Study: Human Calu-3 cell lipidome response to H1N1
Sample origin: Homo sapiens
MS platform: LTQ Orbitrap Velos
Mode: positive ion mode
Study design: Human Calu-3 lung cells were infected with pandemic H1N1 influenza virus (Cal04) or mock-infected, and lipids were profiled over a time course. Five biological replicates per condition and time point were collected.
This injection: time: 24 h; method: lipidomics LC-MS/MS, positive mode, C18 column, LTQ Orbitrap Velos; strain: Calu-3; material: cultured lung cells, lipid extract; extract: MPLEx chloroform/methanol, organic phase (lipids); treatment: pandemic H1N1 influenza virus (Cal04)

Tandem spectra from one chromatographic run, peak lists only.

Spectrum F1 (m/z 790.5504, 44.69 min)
mz,intensity
772.6847,999
731.5808,900
605.6219,581
649.6331,479
773.7445,385
591.3897,319
717.8350,290
184.0121,189
747.4905,155
550.6858,150
716.7990,142
701.3105,120
754.5778,119
572.4371,115
703.4329,112
461.3685,96
509.2979,93
580.2214,85

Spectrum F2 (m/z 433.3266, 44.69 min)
mz,intensity
98.9832,999
149.0216,296
210.9473,143
208.9505,114
188.8734,15
369.6621,14
156.9003,13
219.2219,13
221.1293,13
131.0907,13

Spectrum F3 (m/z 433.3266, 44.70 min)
mz,intensity
320.9172,999
322.8708,777
289.1408,596
275.0395,503
141.1348,232
127.1563,228
318.9668,127
210.9017,103
149.0039,98
307.1832,72
293.1964,71
416.2705,62
208.9763,60
99.1084,55
415.3353,45
323.8577,32
321.9370,25
397.1541,22

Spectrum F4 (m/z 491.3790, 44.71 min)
mz,intensity
473.3467,999
431.3291,288
474.4460,261
456.5196,114
434.4457,93
449.6523,87
455.2390,82
435.3157,79
363.1759,78
432.9183,76
428.0514,65
403.0999,63
446.0607,62
483.6751,61
447.2404,60
275.1823,53
392.4252,52
305.2991,50

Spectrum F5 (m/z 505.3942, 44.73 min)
mz,intensity
487.3848,999
488.2154,601
497.0432,339
463.2135,107
447.3146,106
461.3143,94
445.2957,93
283.0994,90
218.9768,82
426.3363,80
183.9452,75
366.4183,71
489.5907,69
491.9756,66
369.2148,64
407.3483,63
483.0425,58
384.9732,58

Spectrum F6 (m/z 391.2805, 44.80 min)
mz,intensity
279.0587,999
149.0087,822
113.1234,255
167.0078,198
261.1334,176
373.2827,99
71.0408,77
251.0277,36
374.2309,24
331.1277,14
279.9976,12
247.0470,11
289.1956,10

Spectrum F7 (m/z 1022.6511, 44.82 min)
mz,intensity
286.9869,999
903.4873,535
463.2147,378
879.4949,213
461.1998,199
262.2482,178
834.1057,110
916.6002,108
164.9202,106
253.0494,95
401.2486,91
193.2226,85
614.4009,85
513.3845,84
899.8106,82
116.0473,79
139.1107,78
233.9905,78

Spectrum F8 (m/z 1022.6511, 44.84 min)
mz,intensity
1004.8195,999
518.5352,287
903.4747,243
860.6580,98
937.5123,91
842.6851,70
879.7795,67
1004.0959,61
882.4244,56
1006.0530,50
536.5844,48
1022.6565,34
978.8511,32
904.5033,32
895.3773,30
942.7365,29
698.9919,28
461.1588,26

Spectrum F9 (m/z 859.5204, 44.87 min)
mz,intensity
283.0159,999
184.0713,703
284.0190,310
285.0204,210
185.0746,84
95.0847,72
262.2495,68
203.0496,68
577.5018,66
265.0055,49
135.1157,48
263.2554,45
121.0999,44
109.1004,35
124.9993,34
136.1187,27
287.2343,27
575.4890,27

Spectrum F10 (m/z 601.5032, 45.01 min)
mz,intensity
314.3445,999
313.2477,768
315.2598,456
271.2644,63
583.5228,57
203.1503,53
205.1936,52
571.1053,42
270.2960,41
204.2468,39
161.0118,38
339.3836,37
288.2525,33
517.4867,32
377.3780,29
574.3104,28
343.2346,27
469.4097,26

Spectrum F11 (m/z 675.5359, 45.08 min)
mz,intensity
184.0097,999
657.6268,132
616.7361,32
666.2094,23
586.5578,21
524.2670,20
445.4060,20
658.4062,20
590.4438,19
545.6063,15
618.2866,15
211.0950,14
286.0258,13
566.7688,11
622.5046,11

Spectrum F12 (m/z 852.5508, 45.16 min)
mz,intensity
793.5979,999
834.6780,640
238.0777,620
543.0131,611
434.4125,391
596.4211,380
754.7534,377
330.1018,309
555.4546,292
526.3207,269
463.1620,242
239.8818,233
355.8783,222
790.6619,218
509.2977,188
717.8480,179
517.2843,177
257.8775,177

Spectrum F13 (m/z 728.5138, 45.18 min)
mz,intensity
184.0661,999
710.3284,125
511.2681,92
686.6514,70
668.8455,67
669.5554,64
645.8912,52
441.8496,48
500.5153,38
619.4323,37
165.9826,32
670.5002,31
692.3533,27
283.3108,23
525.3013,22
268.3232,20
587.4952,19
707.2715,17

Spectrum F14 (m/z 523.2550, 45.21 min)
mz,intensity
159.0077,999
215.0175,421
253.0936,349
505.3486,101
130.9836,72
144.0053,27
504.6023,25
271.1387,23
141.0710,22
429.2759,21
145.0182,20
129.0489,15
133.0661,15
256.3063,14
463.4208,13
115.1325,12
284.3209,11
506.2372,10

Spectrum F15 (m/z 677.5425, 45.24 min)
mz,intensity
184.0713,999
185.0748,277
186.0754,126
124.9985,15

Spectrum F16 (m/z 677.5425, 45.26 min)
mz,intensity
183.9554,999
185.0125,294
659.4907,246
186.0366,131
619.0900,43
660.5369,38
633.5015,26
414.3532,23
517.4181,21
365.3971,20
425.1589,18
428.3413,15
449.4569,15
616.5381,15
406.1334,13
546.7752,11
627.3689,11
510.1249,10

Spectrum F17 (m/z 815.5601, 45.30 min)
mz,intensity
756.6458,999
183.9679,565
783.5671,541
797.7665,521
757.7386,482
789.7915,400
366.2505,370
728.6882,362
629.0562,287
754.5369,271
591.3283,205
385.3226,175
378.2827,169
379.2886,165
533.5939,156
447.5464,152
294.1159,151
384.2295,137

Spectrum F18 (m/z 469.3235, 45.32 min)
mz,intensity
329.2151,999
451.3426,306
330.2039,203
452.4334,198
189.1046,74
413.4142,64
409.4760,58
441.1989,53
264.7587,42
171.0835,41
427.3057,38
411.2885,35
407.2033,33
410.3366,30

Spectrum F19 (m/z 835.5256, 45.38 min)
mz,intensity
817.7488,999
776.5398,296
748.5618,259
703.8706,168
622.1093,157
773.6531,156
652.7607,154
555.3490,147
792.4650,133
591.4492,81
726.4655,81
818.4888,79
454.4619,70
681.6165,63
569.5658,57
458.3401,56
697.4895,54
515.1700,53

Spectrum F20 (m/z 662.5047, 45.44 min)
mz,intensity
184.0555,999
644.6003,89
424.3076,86
645.4444,46
643.5331,37
441.2772,34
448.5321,33
630.2126,27
602.5277,27
484.3607,26
631.5650,25
568.4759,21
601.3477,19
237.1424,18
454.6572,17
350.3606,17
351.3401,15
619.1226,14

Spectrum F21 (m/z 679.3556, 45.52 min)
mz,intensity
184.0711,999
185.0745,407
186.0753,370
187.0789,112
124.9983,23
619.5693,21
632.8344,20
474.9593,18
532.4854,17
422.7586,17
676.5169,16
238.9107,16
223.0474,15

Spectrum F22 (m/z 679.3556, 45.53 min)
mz,intensity
184.0235,999
662.4493,431
185.0818,430
186.0373,412
661.5418,304
660.7393,240
621.4064,144
187.0990,90
603.7063,52
620.5941,47
651.9420,46
585.3718,39
649.5378,38
309.3306,35
307.2983,30
491.4529,29
656.2070,28
582.7333,26

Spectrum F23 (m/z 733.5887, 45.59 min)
mz,intensity
184.0828,999
715.6436,637
185.1305,254
512.0610,207
493.4117,202
603.2823,194
451.1843,174
592.5635,171
497.2834,164
673.7726,160
675.7511,152
701.2888,145
724.5796,141
696.8440,140
507.2633,132
697.5652,129
661.5303,127
367.2733,124

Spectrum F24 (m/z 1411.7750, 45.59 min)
mz,intensity
1411.7756,999
884.5969,110
1046.6469,90
550.1669,51
388.1172,31
1047.6484,10
885.5980,9
892.2798,7

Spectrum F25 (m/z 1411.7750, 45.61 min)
mz,intensity
1046.7307,999
884.6936,728
1047.7102,448
885.7158,293
550.2108,111
1265.8378,76
892.3502,72
1249.8340,64
388.1572,59

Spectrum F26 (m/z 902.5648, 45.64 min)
mz,intensity
286.9872,999
184.0711,307
304.9961,97
817.4914,63
485.1990,50
647.2434,38
230.0777,34
441.1250,33
438.4855,30
833.7703,30
676.9697,30
459.0829,28
491.2441,27
867.7059,27
250.0983,27
282.9810,27
301.3680,27
399.2032,27

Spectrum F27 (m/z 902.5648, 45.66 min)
mz,intensity
286.9406,999
639.5178,129
647.3524,122
884.8134,109
885.6499,80
485.2509,61
817.3597,55
589.2284,54
549.1843,46
304.9908,43
659.4115,40
314.1898,37
882.6438,37
599.2457,35
782.5746,33
762.6981,32
584.8176,32
419.7483,32

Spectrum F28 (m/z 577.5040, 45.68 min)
mz,intensity
320.2700,999
319.3150,723
264.2058,629
263.2854,539
502.4786,389
321.3349,332
240.2482,328
265.1979,278
266.1809,179
560.4828,179
237.2793,171
149.0548,167
135.1306,164
133.0836,163
175.1029,159
503.5628,155
246.2906,154
164.0444,141

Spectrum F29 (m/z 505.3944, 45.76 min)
mz,intensity
487.4624,999
496.9759,573
488.3898,260
417.6610,224
429.3609,205
475.4258,204
447.3789,189
409.3493,185
469.3196,161
445.2828,151
449.3180,150
372.2150,146
411.1664,137
275.2461,130
401.4499,125
458.7845,108
386.3170,108
478.8524,102

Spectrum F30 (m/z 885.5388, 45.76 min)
mz,intensity
184.0711,999
625.5096,570
283.0157,218
339.2845,190
369.2742,108
287.2311,103
185.0733,91
313.2679,69
731.5581,68
343.2551,66
212.0728,60
245.2323,59
815.9389,59
758.3708,59
436.0155,58
854.3834,57
148.8125,57
573.4802,55

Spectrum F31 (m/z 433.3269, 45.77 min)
mz,intensity
98.9832,999
210.9473,319
208.9504,227
149.0215,74
320.9152,60
322.9125,43
212.9441,31

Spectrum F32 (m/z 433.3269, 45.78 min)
mz,intensity
320.8363,999
322.8626,667
275.1707,190
289.0669,185
318.9165,152
210.9290,108
141.1598,79
148.9610,78
415.3362,65
208.8168,55
323.8961,53
321.9232,40
293.2625,33
416.4510,14
212.9139,14
307.2406,13

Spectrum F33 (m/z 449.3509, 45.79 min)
mz,intensity
291.1830,999
309.2733,944
141.0593,907
308.1711,863
142.1521,643
290.1185,608
431.3692,516
289.2261,331
85.0719,306
143.0983,263
393.1048,242
307.2083,231
432.2908,98
86.1224,96
389.2518,72
441.1926,69
150.0582,69
391.2243,65

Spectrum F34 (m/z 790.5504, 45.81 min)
mz,intensity
772.6619,999
790.5566,885
605.6912,873
731.5522,699
184.1417,571
649.4626,358
773.7488,282
591.6105,218
703.7706,202
265.0270,186
441.4047,174
759.3944,157
406.3614,153
522.4894,142
746.7057,141
518.5155,130
760.6517,118
318.2756,116

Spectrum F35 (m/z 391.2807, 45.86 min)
mz,intensity
373.3929,999
149.0851,878
279.1375,798
331.1522,380
167.0840,281
261.2432,250
221.2620,145
374.3422,136
346.9384,125
348.3224,102
217.1833,97
186.8679,89
283.2740,62
195.1859,59
291.3303,53
245.1117,47
170.7916,43
133.0386,43

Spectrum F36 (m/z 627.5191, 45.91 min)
mz,intensity
340.2761,999
341.3445,915
339.2519,731
270.2085,150
269.2565,100
344.2481,79
394.3734,63
204.1589,59
203.1564,58
609.6094,55
147.0995,49
271.2459,48
241.2611,47
195.1699,46
434.2416,46
321.3814,41
247.2188,38
304.3041,37

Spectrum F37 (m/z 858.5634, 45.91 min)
mz,intensity
283.0154,999
184.0710,858
284.0190,172
576.4996,74
203.0495,62
95.0845,61
265.0056,60
124.9984,45
858.5716,34
109.1000,34
121.1003,25
123.1150,23
185.0743,21
120.9642,18
185.0387,16
135.1149,15
416.2162,14
528.9216,14

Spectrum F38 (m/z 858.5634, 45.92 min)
mz,intensity
282.9518,999
598.5267,719
576.4763,409
284.0071,227
597.5590,120
616.4973,116
184.1170,111
799.5820,69
575.6075,51
771.2382,47
841.5442,39
782.7522,38
516.4913,37
505.4162,35
534.6032,34
840.5198,30
578.4299,29
673.5645,28

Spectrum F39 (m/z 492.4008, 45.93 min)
mz,intensity
270.2401,999
149.0217,878
184.0704,648
124.9987,578
227.0674,268
428.4276,267
474.3313,262
374.6898,234
315.8962,229
360.0609,222

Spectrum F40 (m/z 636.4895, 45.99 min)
mz,intensity
184.0194,999
618.5037,51
581.2518,38
619.4936,32
493.3776,22
451.4184,20
185.0343,18
627.4412,17
543.3485,16
334.1452,14
550.1686,13
491.6765,11
592.2460,11

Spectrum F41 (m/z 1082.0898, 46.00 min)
mz,intensity
601.1758,999
979.9833,833
1065.1061,656
577.6245,638
1073.1664,580
918.9728,475
1009.5132,416
930.5511,381
1049.8970,378
756.2988,363
1054.7062,361
1063.9391,257
964.5015,201
683.4670,193
1069.9707,176
439.9957,170
942.2860,156
832.0946,80

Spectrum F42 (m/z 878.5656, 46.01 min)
mz,intensity
184.0710,999
286.9870,224
124.9977,36
304.9960,33
133.0840,29
237.2506,29
758.7162,26
571.6190,26
725.1864,26
159.9292,26
363.2627,26
370.8665,25
580.6655,25
358.1570,24
110.1311,24
420.2464,23
268.2811,23
330.6797,22

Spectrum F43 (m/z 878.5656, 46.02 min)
mz,intensity
286.9494,999
819.6005,833
860.5764,565
509.1069,317
599.5264,278
861.6281,251
698.4576,223
582.2780,159
679.9604,157
842.5444,155
818.3716,137
625.3798,121
309.2643,121
793.4580,115
504.1369,109
304.9778,109
763.2919,103
775.7716,102

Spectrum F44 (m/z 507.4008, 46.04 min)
mz,intensity
489.4395,999
490.3108,448
449.2932,324
471.6564,234
447.2367,229
395.1138,160
361.1658,144
450.0388,136
448.3748,134
359.1679,127
407.3617,127
463.4506,106
365.2925,101
478.2654,100
219.0862,88
499.0414,85
363.2831,84
321.0235,84

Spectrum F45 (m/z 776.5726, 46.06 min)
mz,intensity
522.3827,999
504.4255,396
184.0728,368
758.6941,104
591.5322,53
717.3555,43
533.5143,11

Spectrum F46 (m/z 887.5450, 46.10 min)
mz,intensity
184.0711,999
627.5182,328
626.5068,148
185.0745,133
283.0135,64
837.9319,51
339.2826,50
728.8301,47
175.8236,43
144.9234,43
516.2523,42
278.9051,39
157.9729,39
189.8831,39

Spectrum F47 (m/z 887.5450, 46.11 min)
mz,intensity
627.5634,999
625.5850,511
626.5913,317
869.7598,236
184.0471,67
582.8258,64
651.4405,62
730.6992,60
628.1644,60
702.7605,54
867.6608,49
645.8199,48
851.6707,47
283.1227,45
339.2980,41
868.7877,41
569.5087,41
828.6825,40

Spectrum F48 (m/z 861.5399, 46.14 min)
mz,intensity
843.5394,999
601.5787,617
721.3011,575
760.4377,476
730.6812,456
800.7037,439
775.2268,360
592.7737,355
844.5236,335
842.5232,333
801.7349,322
715.6969,291
728.4741,287
425.1783,285
773.7605,281
473.3407,268
509.6046,247
537.4335,206

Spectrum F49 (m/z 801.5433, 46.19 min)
mz,intensity
783.8291,999
219.1714,734
184.0019,521
742.5741,399
784.5835,358
550.3298,157
783.0630,138
672.6763,114
657.5509,107
746.8745,105
765.6233,96
202.9450,95
728.4299,91
767.4573,90
739.8802,90
741.5209,89
628.8781,79
717.4579,78

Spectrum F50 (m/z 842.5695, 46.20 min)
mz,intensity
262.2498,999
184.0711,327
250.2503,100
280.2596,97
518.4883,74
502.4919,51
500.4742,38
488.4754,22
313.8635,18
560.6160,17
348.8716,17
652.1996,16
378.3003,16
601.1790,16
686.5806,16
499.9481,16
599.9124,15
556.0983,15

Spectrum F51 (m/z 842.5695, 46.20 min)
mz,intensity
518.5404,999
262.2628,945
500.5066,902
680.6506,848
824.6552,148
517.8510,96
502.5625,91
519.5221,78
708.2607,62
783.7026,57
499.5169,55
489.0168,46
488.1768,46
622.6467,41
524.4517,40
834.0264,39
560.6891,38
654.3878,36

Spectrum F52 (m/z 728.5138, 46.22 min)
mz,intensity
184.0522,999
672.4508,473
472.1511,418
205.2100,397
437.1574,371
461.2568,314
685.4803,279
710.9377,236
435.3145,191
297.2275,189
683.5162,179
206.1588,162
212.1110,155
687.2719,152
711.6400,110
669.5250,94
469.2117,93
542.6082,52

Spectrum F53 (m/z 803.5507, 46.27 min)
mz,intensity
786.6445,999
219.0923,878
220.1295,873
785.7810,497
184.0971,214
221.2130,185
730.4268,169
729.3850,102
618.4881,77
204.1700,72
185.0549,53
560.3278,53
203.0611,51
561.4260,44
562.3976,41
744.1293,29
617.0420,27
582.6058,22

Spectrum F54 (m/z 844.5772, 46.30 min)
mz,intensity
672.6843,999
659.6831,622
788.5079,561
826.6318,390
672.0190,334
520.7289,218
500.6783,181
732.4285,180
184.0327,175
690.5933,173
682.6638,157
264.2422,155
786.5732,150
785.5378,138
664.3535,128
194.9637,117
479.1991,115
650.6729,114

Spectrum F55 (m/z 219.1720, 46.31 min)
mz,intensity
203.1631,999
201.1925,257
191.2301,226
201.9853,224
149.1030,151
159.0266,90

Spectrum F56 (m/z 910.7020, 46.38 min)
mz,intensity
283.0155,999
285.0204,494
284.0190,337
184.0710,200
650.5024,150
648.5013,82
628.5260,80
340.2883,65
219.1715,63
626.5197,53
649.5020,43
341.2765,41
265.0032,38
286.0222,37
560.4651,30
876.4009,30
260.3284,29
565.6505,28

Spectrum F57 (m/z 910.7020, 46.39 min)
mz,intensity
650.5961,999
648.5627,503
649.5703,371
282.9855,155
284.9922,96
284.1024,80
647.7263,60
693.3496,57
892.8649,54
628.6315,53
692.3191,46
666.4741,44
626.7119,38
627.5974,37
668.5096,37
474.1809,30
597.2324,26
725.7281,24

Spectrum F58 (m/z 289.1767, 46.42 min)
mz,intensity
271.2862,999
261.2807,394
106.1101,355
172.1256,151
149.1040,150
272.2835,149
217.0976,141
253.3146,104
207.1692,102
179.2060,96
167.1531,88
233.2704,84
157.0964,67
171.1528,66

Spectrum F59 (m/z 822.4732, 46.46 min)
mz,intensity
722.1157,999
604.5228,957
484.2891,909
457.2782,854
650.6533,757
489.3310,641
790.4126,578
316.9929,425
672.6538,345
789.4113,345
510.2887,333
416.2299,297
397.8373,280
478.5409,258
490.2178,218
547.3075,208
518.4348,191
579.5820,145

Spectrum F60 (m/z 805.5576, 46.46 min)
mz,intensity
370.1699,999
184.0711,925
588.3339,619
152.0049,267
241.1531,187
219.1712,161
185.0736,114
332.0280,38
466.0742,37
801.5159,36
739.7153,35
664.3036,32
519.1087,32
284.3134,32
251.9381,31
647.1614,31
124.0684,31
672.0201,29

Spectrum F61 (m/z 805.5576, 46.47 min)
mz,intensity
588.3487,999
370.1483,519
241.1552,74
589.0149,25
184.0426,19
219.1687,15
787.8966,13

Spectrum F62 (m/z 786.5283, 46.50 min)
mz,intensity
768.5865,999
743.5370,402
730.4944,333
184.1141,317
568.3988,273
448.3918,246
337.1942,225
728.7405,192
542.4869,162
266.1012,157
658.6156,139
784.4042,113
633.3444,101
511.2509,87
384.4071,49

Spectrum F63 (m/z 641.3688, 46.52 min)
mz,intensity
517.4603,999
619.9547,363
581.5314,352
560.3807,342
623.4669,270
598.5076,203
624.6248,174
495.5352,171
582.3807,154
355.2626,142
609.1415,141
621.4243,123
583.2842,116
361.9362,116
469.2712,106
283.2034,99
116.8923,98
396.3545,98

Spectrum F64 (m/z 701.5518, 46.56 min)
mz,intensity
183.9806,999
642.4828,497
683.6862,158
643.5847,83
518.5468,80
641.4931,55
517.5661,20
524.3036,16
530.4744,10

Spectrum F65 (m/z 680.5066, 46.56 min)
mz,intensity
184.0713,999
185.0749,279
186.0755,129
680.5076,17
124.9986,10

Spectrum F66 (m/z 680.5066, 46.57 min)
mz,intensity
184.0360,999
185.0177,325
186.0225,144
662.5687,17
663.4207,16

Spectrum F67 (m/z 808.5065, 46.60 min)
mz,intensity
590.3890,999
589.4161,880
371.1821,517
370.1810,436
372.1758,259
588.3682,197
241.2052,78
242.1838,56
749.6237,40
790.6677,29
184.0764,21
243.2294,13

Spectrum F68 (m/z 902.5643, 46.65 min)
mz,intensity
843.7014,999
842.4806,956
885.6493,531
847.4611,442
684.4126,376
884.7095,361
660.4473,237
700.6182,210
828.2426,195
757.7467,195
841.2825,186
741.5443,185
818.9287,182
299.6883,157
697.6908,142
685.3464,137
671.9363,131
353.8308,129

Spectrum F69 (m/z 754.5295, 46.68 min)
mz,intensity
184.0600,999
695.5444,131
500.3191,66
737.4667,46
476.4547,39
184.9293,39
628.7369,33
495.3717,32
719.5437,31
485.1490,28
736.5775,24
668.3984,18
572.6073,16
651.2971,16
372.3189,15
566.2924,15
437.3136,15
313.3574,15

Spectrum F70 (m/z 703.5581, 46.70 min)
mz,intensity
184.0198,999
184.9989,266
685.5815,214
185.9741,106
644.5032,42
643.5705,14
686.4764,13

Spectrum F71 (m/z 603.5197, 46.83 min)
mz,intensity
320.2138,999
319.2273,549
267.2343,514
321.2192,494
265.2546,482
529.6038,376
585.5452,329
323.3683,325
263.3045,270
177.1255,250
163.2036,240
266.2157,224
165.0940,189
135.0290,175
341.2409,165
175.1473,152
389.4273,143
179.1701,133

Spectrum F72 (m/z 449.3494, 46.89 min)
mz,intensity
290.1560,999
291.2466,661
141.0359,525
142.1405,369
289.1243,342
143.0542,223
308.2563,199
309.2805,190
431.4530,179
85.0717,120
440.3611,97
307.2387,74
86.0865,66
421.3199,53
368.3290,51
393.2573,49
375.6678,38
359.7064,37

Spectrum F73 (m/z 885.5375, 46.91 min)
mz,intensity
625.6230,999
282.9984,432
723.6292,297
603.6467,224
624.5144,158
867.6984,145
623.5216,119
284.0615,115
285.0748,89
602.6307,71
601.5958,55
827.7039,54
746.0767,54
643.7319,53
626.5634,50
547.3376,47
841.4220,44
876.7159,36

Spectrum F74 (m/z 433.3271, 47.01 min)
mz,intensity
98.9833,999
210.9476,354
208.9507,266
320.9158,72
322.9124,43
212.9447,39
313.2697,17
